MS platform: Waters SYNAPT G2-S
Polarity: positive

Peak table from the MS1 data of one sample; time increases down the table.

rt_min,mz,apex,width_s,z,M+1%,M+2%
2.54,269.136,7.7e3,16,-,-,-
2.54,193.050,7.4e3,46,-,-,-
2.54,205.086,6.2e3,25,-,-,-
2.54,559.177,5.6e3,24,-,-,-
2.54,309.131,4.0e3,53,-,-,-
2.54,265.105,3.7e3,44,-,-,-
2.54,191.106,3.7e3,24,-,-,-
2.54,163.076,3.6e3,66,-,-,-
2.54,496.123,3.4e3,20,-,-,-
2.62,225.110,2.9e5,17,-,-,-
2.62,369.152,2.4e5,20,-,-,-
2.62,135.045,5.0e4,25,-,-,-
2.62,271.115,1.9e4,32,-,-,-
2.62,149.097,1.4e4,17,-,-,-
2.62,193.121,8.1e3,20,-,-,-
2.62,363.068,7.5e3,20,-,-,-
2.62,493.167,7.2e3,17,-,-,-
2.62,135.117,6.6e3,37,-,-,-
2.62,107.086,6.3e3,17,-,-,-
2.62,377.084,5.7e3,50,-,-,-
2.62,167.107,5.0e3,17,-,-,-
2.62,249.111,4.1e3,42,-,-,-
2.62,277.143,3.8e3,20,-,-,-
2.62,411.126,3.8e3,20,-,-,-
2.62,351.094,3.1e3,17,-,-,-
2.68,211.144,4.0e4,17,-,-,-
2.68,374.084,3.3e4,17,-,-,-
2.68,328.212,1.6e4,32,1,18,-
2.68,330.227,1.2e4,17,-,-,-
2.68,241.105,7.8e3,17,-,-,-
2.68,334.092,7.0e3,13,-,-,-
2.68,266.103,6.0e3,32,-,-,-
2.68,170.060,5.3e3,20,-,-,-
2.68,303.086,5.2e3,13,-,-,-
2.68,355.172,3.4e3,17,-,-,-
2.76,451.193,7.0e4,17,-,-,-
2.76,407.094,2.3e4,13,-,-,-
2.76,237.074,2.2e4,17,-,-,-
2.76,177.128,2.1e4,22,-,-,-
2.76,429.210,1.6e4,20,-,-,-
